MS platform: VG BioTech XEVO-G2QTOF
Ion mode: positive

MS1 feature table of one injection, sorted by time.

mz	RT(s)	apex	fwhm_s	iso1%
523.211	418	1.3e2	7	-
303.230	418	1.2e2	7	-
958.573	421	3.1e2	14	-
203.174	421	2.3e2	8	-
135.082	421	1.7e2	11	-
163.037	421	1.5e2	4	-
268.181	422	7.2e2	8	-
995.488	422	4.4e2	14	69
979.486	422	3.5e2	3	-
959.562	422	3.4e2	6	-
958.553	422	3.0e2	10	-
502.320	423	2.3e2	3	-
407.293	423	2.1e2	8	-
324.220	423	1.8e2	4	-
472.292	423	1.3e2	7	-
405.279	423	2.8e2	4	-
110.019	423	2.3e2	20	-
127.037	423	1.4e2	7	-
467.258	423	1.3e2	3	-
184.985	424	3.0e2	8	-
539.269	424	1.6e2	3	-
443.307	424	3.1e2	3	-
593.270	424	1.5e2	4	-
441.304	425	2.9e2	4	-
551.235	425	1.7e2	8	-
111.524	425	1.6e2	2	-
511.244	425	2.9e2	8	-
493.245	425	1.8e2	5	-
449.233	425	5.7e2	7	49
493.233	425	2.2e2	5	-
425.313	425	1.6e2	6	-
468.240	425	1.4e2	6	-
142.122	426	1.6e2	9	-
513.270	426	1.3e2	9	-
249.164	426	4.0e2	6	-
528.255	426	2.8e2	6	-
123.081	426	2.7e2	8	-
449.247	426	2.1e2	7	-
507.308	426	1.4e2	8	-
525.216	426	1.4e2	9	-
393.236	426	1.2e2	5	-
485.258	429	4.9e2	6	-
305.128	429	4.6e2	6	-
973.538	429	4.5e2	5	-
187.095	429	4.4e2	5	-
975.553	429	3.4e2	8	74
486.265	429	3.2e2	6	-
151.074	429	3.0e2	5	-
941.535	429	2.7e2	6	-
529.246	429	2.4e2	8	-
960.573	429	2.1e2	6	-
502.283	429	1.5e2	7	-
186.959	429	1.5e2	9	-
1015.520	430	5.7e2	6	95
417.242	430	4.8e2	9	-
959.545	430	2.7e2	6	-
509.231	430	2.7e2	10	-
528.236	430	2.4e2	7	-
467.230	430	2.1e2	7	-
267.635	430	1.9e2	6	-
489.287	430	1.3e2	8	-
506.316	431	8.8e2	6	-
284.174	431	4.3e2	5	-
1015.488	431	3.0e2	6	-
516.330	431	2.6e2	2	-
485.237	431	2.4e2	6	-
573.352	431	1.7e2	4	-
975.581	431	1.6e2	9	-
177.058	431	1.2e2	4	-
467.248	432	3.5e2	14	-
130.006	432	2.8e2	14	-
111.521	432	2.3e2	12	-
167.142	432	2.1e2	13	-
125.097	432	1.9e2	9	-
139.986	432	1.7e2	6	-
455.273	432	3.4e2	8	-
483.240	432	2.0e2	7	-
186.980	432	1.4e2	11	-
295.211	434	6.0e2	7	-
397.214	434	3.8e2	6	-
500.300	434	3.3e2	7	37
512.298	434	3.2e2	7	-
184.985	434	2.5e2	12	-
265.167	434	2.3e2	7	-
224.160	434	1.7e2	6	-
281.159	434	3.5e2	6	-
509.211	434	3.2e2	5	-
419.257	437	4.0e2	5	-
456.279	437	1.3e2	7	-
190.958	437	1.2e2	11	-
490.317	437	5.0e2	4	-
438.286	437	2.3e2	5	-
295.199	438	2.7e2	2	-
277.178	438	2.8e2	4	-
485.248	438	1.5e2	8	-
469.261	439	2.7e2	6	-
423.287	439	2.3e2	6	-
671.339	439	1.7e2	2	-
147.931	439	1.5e2	13	-
532.329	439	1.5e2	3	-
